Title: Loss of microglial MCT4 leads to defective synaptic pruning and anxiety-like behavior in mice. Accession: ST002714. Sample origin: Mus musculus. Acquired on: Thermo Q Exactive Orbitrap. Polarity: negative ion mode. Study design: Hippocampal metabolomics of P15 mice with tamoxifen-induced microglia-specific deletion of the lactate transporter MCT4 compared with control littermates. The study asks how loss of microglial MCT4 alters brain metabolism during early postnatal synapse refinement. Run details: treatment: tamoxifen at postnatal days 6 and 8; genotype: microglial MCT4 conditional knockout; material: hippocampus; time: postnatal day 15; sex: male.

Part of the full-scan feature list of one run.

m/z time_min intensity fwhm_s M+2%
142.997 0.85 1.8e4 10 -
224.900 0.85 1.7e4 3 -
190.954 0.85 1.6e4 5 -
318.864 0.85 1.6e4 3 -
230.913 0.85 1.5e4 6 -
223.972 0.85 1.5e4 5 -
302.890 0.85 1.5e4 3 -
342.825 0.85 1.5e4 3 -
384.995 0.85 1.4e4 7 -
240.874 0.85 1.4e4 3 -
115.002 0.85 1.4e4 23 -
306.846 0.85 1.3e4 2 -
292.827 0.85 1.3e4 2 -
284.885 0.85 1.3e4 3 -
254.874 0.85 1.3e4 4 -
272.901 0.85 1.2e4 3 -
207.998 0.85 1.2e4 11 -
336.817 0.85 1.2e4 2 -
211.060 0.85 1.2e4 3 -
300.964 0.85 1.1e4 4 -
344.841 0.85 1.1e4 3 -
118.956 0.85 9.9e3 7 -
218.886 0.85 9.9e3 3 -
119.024 0.85 9.6e3 37 -
218.022 0.85 8.9e3 2 -
326.851 0.85 8.6e3 4 -
286.948 0.85 8.1e3 5 -
118.049 0.85 7.8e3 10 -
139.974 0.85 7.7e3 8 -
270.003 0.85 7.4e3 6 -
130.974 0.85 7.2e3 3 -
222.134 0.86 4.4e4 5 -
208.118 0.86 4.1e4 5 -
198.904 0.86 2.7e4 4 -
72.968 0.86 2.3e4 7 -
182.930 0.86 2.1e4 7 -
222.885 0.86 1.9e4 4 -
188.902 0.86 1.7e4 6 -
144.974 0.86 1.4e4 3 -
232.892 0.86 1.2e4 5 -
244.905 0.86 1.2e4 5 -
95.984 0.86 1.1e4 8 -
162.959 0.86 1.1e4 6 -
125.009 0.86 9.4e3 7 -
168.017 0.86 8.5e3 4 -
154.914 0.86 8.3e3 3 -
216.928 0.86 8.0e3 11 -
194.876 0.86 8.0e3 9 -
233.030 0.86 6.3e3 7 -
276.822 0.86 6.2e3 4 -
194.102 0.86 4.7e4 4 -
150.946 0.86 2.6e4 9 -
194.936 0.86 1.7e4 11 -
180.939 0.86 5.2e3 6 -
184.946 0.87 1.1e4 6 -
306.076 0.87 1.0e4 13 -
198.961 0.87 9.7e3 5 -
216.918 0.87 8.1e3 8 -
254.862 0.87 7.7e3 7 -
341.039 0.87 5.8e3 3 -
223.963 0.87 5.4e3 2 -
147.029 0.87 4.7e3 9 -
168.077 0.87 4.5e3 7 -
303.083 0.88 1.6e4 5 -
214.939 0.88 1.1e4 13 -
210.913 0.88 1.0e4 10 -
200.911 0.88 9.5e3 13 -
130.050 0.88 9.5e3 34 -
369.021 0.88 9.3e3 8 -
223.993 0.88 5.8e3 6 -
242.922 0.88 5.6e3 10 -
312.925 0.88 5.0e3 4 -
167.043 0.88 4.8e3 5 -
90.934 0.88 4.7e3 7 -
174.917 0.89 6.8e3 8 -
222.014 0.89 5.8e3 9 -
211.996 0.89 5.1e3 3 -
259.022 0.90 1.4e4 22 -
168.042 0.90 1.1e4 21 -
154.883 0.90 5.3e3 6 -
182.988 0.90 4.4e3 2 -
147.048 0.91 1.2e4 29 -
118.950 0.91 7.7e3 26 -
256.919 0.91 6.5e3 8 -
178.962 0.91 5.9e3 42 -
155.106 0.91 5.0e3 22 -
133.013 0.92 3.8e4 16 -
238.888 0.92 1.1e4 10 -
229.011 0.92 6.0e3 12 -
172.916 0.92 1.5e4 13 -
226.996 0.92 1.4e4 20 -
354.061 0.92 9.0e3 37 -
136.961 0.92 8.1e3 26 -
242.979 0.92 7.6e3 52 -
363.034 0.92 7.3e3 34 -
141.066 0.92 6.2e3 51 -
173.015 0.92 5.7e3 4 -
272.933 0.92 5.2e3 12 -
156.954 0.92 4.9e3 28 -
96.965 0.92 4.5e3 15 -
196.935 0.92 3.8e3 8 -
214.927 0.93 6.2e3 10 -
154.011 0.93 5.7e3 17 -
212.910 0.94 5.0e3 8 -
160.060 0.94 4.9e3 22 -
172.894 0.94 3.6e3 5 -
213.908 0.95 3.7e3 4 -
305.029 0.96 3.0e4 3 -
168.027 0.96 2.2e4 21 -
290.944 0.96 1.3e4 11 -
268.070 0.96 1.1e4 3 -
345.023 0.96 9.3e3 9 -
323.029 0.96 8.6e3 5 -
138.979 0.96 8.2e3 38 -
349.076 0.96 7.9e3 3 -
99.055 0.96 3.3e3 6 -
289.055 0.97 2.9e4 3 -
335.060 0.97 2.5e4 3 -
351.034 0.97 2.3e4 3 -
365.050 0.97 2.1e4 3 -
351.055 0.97 9.6e3 2 -
66.008 0.97 9.2e3 37 -
80.000 0.97 8.8e3 8 -
248.909 0.97 3.5e3 4 -
282.084 0.98 5.5e4 3 -
227.067 0.98 2.6e4 4 -
273.072 0.98 7.2e3 2 -
134.046 0.99 4.4e4 10 -
164.894 0.99 1.4e4 44 -
158.892 0.99 1.4e4 41 -
150.066 0.99 1.2e4 39 -
342.087 0.99 1.1e4 7 -
348.043 0.99 8.7e3 13 -
151.050 0.99 6.2e3 35 -
139.050 1.00 1.5e4 53 -
84.019 1.00 9.3e3 50 -
202.002 1.00 5.0e3 35 -
158.957 1.00 4.3e3 7 -
168.988 1.00 4.2e3 7 -
182.988 1.00 4.1e3 3 -
108.044 1.00 3.6e3 3 -
126.029 1.01 1.0e4 36 -
146.035 1.01 5.2e3 31 -
161.045 1.01 5.1e3 11 -
222.914 1.01 4.2e3 41 -
121.050 1.02 6.4e3 35 -
135.019 1.02 6.1e3 34 -
137.045 1.02 5.4e3 20 -
216.918 1.02 3.5e3 2 -
383.114 1.04 6.5e3 3 -
254.959 1.04 6.3e3 41 -
213.185 1.04 4.6e3 5 -
155.902 1.04 4.0e3 6 -
142.061 1.04 3.4e3 4 -
125.034 1.04 3.9e4 34 -
148.050 1.04 2.0e4 33 -
137.034 1.04 1.8e4 54 -
130.040 1.04 1.6e4 42 -
161.893 1.04 1.3e4 45 -
107.035 1.04 1.3e4 23 -
152.926 1.04 1.3e4 34 -
156.920 1.04 9.5e3 41 -
163.061 1.04 8.2e3 27 -
178.061 1.04 7.7e3 17 -
196.894 1.04 6.5e3 20 -
84.020 1.04 4.9e3 46 -
230.904 1.04 4.8e3 25 -
116.024 1.04 4.8e3 27 -
248.033 1.04 4.4e3 3 -
116.920 1.04 3.7e3 9 -
132.980 1.05 8.4e4 20 -
172.957 1.05 7.9e4 51 -
92.024 1.05 7.6e4 54 -
91.029 1.05 6.8e4 55 -
122.034 1.05 4.5e4 52 -
134.972 1.05 4.3e4 49 -
136.050 1.05 3.7e4 53 -
195.905 1.05 2.4e4 40 -
101.034 1.05 2.2e4 57 -
156.894 1.05 2.1e4 44 -
129.029 1.05 1.5e4 53 -
123.019 1.05 1.3e4 37 -
132.055 1.05 1.3e4 28 -
96.975 1.05 1.3e4 39 -
240.943 1.05 1.1e4 25 -
196.901 1.05 1.0e4 22 -
81.044 1.05 8.0e3 36 -
111.055 1.05 6.9e3 39 -
131.035 1.05 6.4e3 13 -
150.030 1.05 6.4e3 36 -
149.046 1.05 6.2e3 21 -
162.066 1.05 6.1e3 36 -
153.029 1.05 5.7e3 6 -
135.055 1.05 5.7e3 50 -
199.892 1.05 5.4e3 35 -
175.061 1.05 4.9e3 8 -
170.056 1.05 4.3e3 8 -
193.072 1.05 4.2e3 9 -
167.019 1.05 3.8e3 7 -
156.040 1.05 3.2e3 4 -
